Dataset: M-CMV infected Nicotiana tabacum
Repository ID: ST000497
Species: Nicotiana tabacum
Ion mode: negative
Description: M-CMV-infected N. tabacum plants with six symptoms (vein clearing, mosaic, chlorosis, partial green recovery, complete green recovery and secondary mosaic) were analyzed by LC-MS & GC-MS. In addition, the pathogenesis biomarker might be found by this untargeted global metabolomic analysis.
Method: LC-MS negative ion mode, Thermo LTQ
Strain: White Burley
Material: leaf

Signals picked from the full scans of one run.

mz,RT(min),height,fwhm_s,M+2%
664.6,4.33,5.1e2,5,-
373.1,4.34,8.7e2,13,-
419.1,4.34,7.6e2,3,-
570.8,4.34,5.8e2,3,-
338.3,4.34,5.5e2,4,-
265.0,4.35,1.3e3,6,-
577.4,4.35,8.6e2,3,-
178.2,4.35,7.7e2,13,-
446.3,4.35,7.4e2,9,-
398.4,4.35,6.7e2,3,-
222.2,4.35,5.2e2,37,-
687.4,4.36,4.9e3,2,-
445.4,4.36,9.5e2,3,-
236.2,4.36,8.4e2,5,-
272.4,4.36,8.3e2,6,-
514.3,4.36,5.5e2,5,-
509.3,4.36,5.3e2,4,-
371.2,4.37,4.2e3,3,-
835.4,4.37,3.6e3,2,18
715.1,4.37,3.3e3,3,-
349.3,4.37,2.1e3,2,-
819.4,4.37,2.0e3,3,-
356.9,4.37,8.3e2,4,-
513.3,4.37,6.7e2,4,-
675.2,4.37,6.2e2,4,-
572.6,4.37,5.6e2,5,-
699.5,4.37,5.5e2,9,-
676.5,4.37,5.4e2,5,-
717.2,4.37,6.3e2,14,-
641.5,4.37,6.1e2,7,-
537.3,4.37,6.0e2,6,-
533.3,4.37,5.7e2,17,-
489.2,4.37,5.2e2,15,-
435.1,4.38,1.8e3,3,-
579.5,4.38,1.1e3,2,-
412.4,4.38,9.8e2,5,-
761.3,4.38,9.7e2,2,-
400.5,4.38,7.7e2,4,-
609.3,4.38,7.2e2,2,-
426.3,4.38,6.5e2,5,-
516.5,4.38,6.5e2,9,-
444.4,4.38,6.2e2,3,-
719.5,4.38,5.1e2,7,-
365.1,4.39,4.8e3,2,-
367.2,4.39,2.2e3,2,-
681.5,4.39,2.0e3,3,-
399.3,4.39,1.4e3,3,-
457.3,4.39,1.2e3,4,-
703.4,4.39,1.2e3,4,-
532.6,4.39,9.6e2,4,-
657.0,4.39,5.3e2,3,-
829.5,4.39,5.3e2,8,-
732.3,4.39,5.2e2,2,-
669.4,4.40,1.1e3,3,-
341.3,4.40,1.0e3,4,-
731.3,4.40,6.3e2,6,-
674.5,4.40,5.5e2,4,-
671.6,4.41,1.9e3,2,-
409.4,4.41,1.8e3,3,-
591.3,4.41,1.1e3,2,-
361.2,4.41,8.3e2,18,-
436.5,4.41,7.3e2,10,-
381.3,4.41,5.5e2,4,-
523.7,4.41,5.3e2,8,-
920.2,4.41,5.3e2,3,-
847.3,4.42,3.7e3,3,19
869.3,4.42,1.8e3,2,27
411.3,4.42,1.5e3,4,-
349.4,4.42,1.3e3,2,-
315.2,4.42,1.2e3,2,-
841.5,4.42,1.0e3,2,-
215.2,4.42,1.0e3,3,-
863.4,4.42,8.3e2,2,-
892.4,4.42,8.1e2,3,-
885.2,4.42,8.0e2,4,-
140.2,4.42,6.4e2,20,-
865.4,4.42,6.1e2,4,-
889.3,4.42,5.8e2,2,-
390.3,4.42,3.6e3,2,-
392.2,4.42,1.4e3,5,-
517.4,4.42,1.4e3,2,-
454.5,4.42,1.3e3,3,-
86.2,4.42,1.3e3,18,-
206.4,4.42,1.1e3,3,-
237.1,4.42,1.0e3,3,-
647.3,4.42,9.6e2,4,-
455.2,4.42,7.8e2,10,-
194.3,4.42,6.6e2,2,-
561.4,4.42,5.3e2,10,-
327.3,4.43,4.8e3,2,-
715.2,4.43,4.3e3,2,-
645.4,4.43,2.3e3,3,-
465.4,4.43,1.3e3,2,-
301.2,4.43,1.2e3,4,-
466.3,4.43,6.6e2,2,-
569.1,4.44,2.3e3,2,-
362.3,4.44,2.0e3,2,-
363.3,4.44,9.2e2,3,-
683.5,4.44,8.6e2,2,-
365.3,4.44,7.1e2,4,-
524.5,4.44,6.1e2,3,-
733.3,4.44,5.4e2,4,-
631.2,4.44,5.3e2,5,-
597.7,4.44,5.2e2,4,-
437.2,4.45,2.0e3,2,-
375.3,4.45,1.9e3,2,-
707.1,4.45,1.3e3,4,-
474.4,4.45,1.0e3,4,-
476.3,4.45,8.8e2,2,-
660.3,4.45,7.7e2,2,-
445.1,4.45,6.2e2,8,-
278.5,4.45,5.9e2,4,-
280.6,4.46,1.2e3,8,-
531.4,4.46,1.2e3,4,-
687.3,4.46,1.0e3,6,-
475.5,4.46,7.5e2,4,-
416.3,4.46,5.1e2,8,-
395.2,4.47,2.8e3,2,-
725.4,4.47,1.3e3,7,-
207.0,4.47,1.3e3,10,-
609.3,4.47,5.7e2,5,-
452.6,4.47,5.6e2,4,-
394.3,4.47,5.6e2,6,-
568.4,4.47,5.5e2,7,-
613.2,4.47,5.4e2,14,-
605.9,4.47,5.3e2,7,-
668.4,4.47,5.1e2,4,-
313.4,4.47,2.0e3,3,-
415.3,4.47,1.1e3,8,-
447.3,4.47,1.0e3,3,-
714.4,4.47,9.8e2,2,-
493.3,4.47,9.5e2,3,-
248.2,4.47,8.5e2,3,-
525.1,4.47,7.9e2,4,-
410.7,4.47,7.0e2,10,-
440.4,4.47,5.7e2,10,-
502.7,4.47,5.7e2,6,-
571.3,4.47,5.3e2,10,-
306.4,4.47,5.1e2,14,-
573.4,4.48,1.6e3,2,-
312.6,4.48,1.3e3,3,-
886.4,4.48,9.7e2,3,-
305.2,4.48,8.3e2,5,-
407.3,4.48,8.2e2,7,-
373.0,4.48,6.1e2,3,-
775.4,4.48,6.0e2,4,-
397.3,4.49,1.0e3,4,-
501.4,4.49,7.3e2,8,-
308.4,4.49,7.0e2,4,-
478.3,4.49,6.7e2,7,-
404.3,4.49,6.4e2,5,-
327.3,4.50,4.4e3,3,-
435.4,4.50,2.0e3,3,-
519.4,4.50,1.5e3,6,-
469.4,4.50,1.3e3,5,-
356.6,4.50,9.2e2,7,-
267.1,4.50,8.3e2,10,-
477.3,4.50,8.2e2,9,-
643.4,4.50,7.9e2,8,-
500.3,4.50,6.2e2,7,-
481.3,4.50,5.9e2,11,-
541.4,4.50,5.4e2,10,-
467.3,4.50,5.3e2,6,-
286.4,4.51,8.0e2,5,-
421.3,4.51,6.3e2,6,-
294.2,4.51,6.2e2,4,-
278.3,4.51,6.0e2,16,-
292.2,4.51,5.8e2,4,-
723.3,4.51,5.8e2,15,-
319.5,4.51,5.7e2,10,-
851.3,4.51,5.3e2,4,-
537.5,4.51,5.1e2,6,-
409.3,4.52,1.7e3,3,-
264.9,4.52,1.0e3,8,-
547.2,4.52,1.0e3,5,-
335.0,4.52,1.0e3,13,-
285.3,4.52,8.6e2,8,-
343.3,4.52,1.9e3,3,-
90.1,4.52,1.7e3,18,-
737.4,4.52,1.5e3,5,27
282.6,4.52,1.3e3,7,-
333.1,4.52,9.8e2,3,-
416.9,4.52,8.7e2,3,-
452.4,4.52,7.8e2,3,-
372.3,4.52,6.6e2,4,-
460.3,4.52,5.3e2,5,-
309.2,4.53,4.2e3,5,-
334.3,4.53,7.6e2,5,-
551.3,4.53,7.1e2,4,-
501.1,4.53,6.3e2,6,-
661.3,4.53,5.5e2,7,-
474.1,4.53,5.2e2,5,-
575.3,4.53,5.1e2,9,-
307.3,4.54,2.2e3,2,-
400.8,4.54,9.9e2,9,-
321.2,4.54,9.2e2,4,-
403.2,4.54,8.6e2,7,-
348.4,4.54,6.8e2,7,-
325.3,4.55,4.3e3,2,-
771.4,4.55,2.4e3,2,-
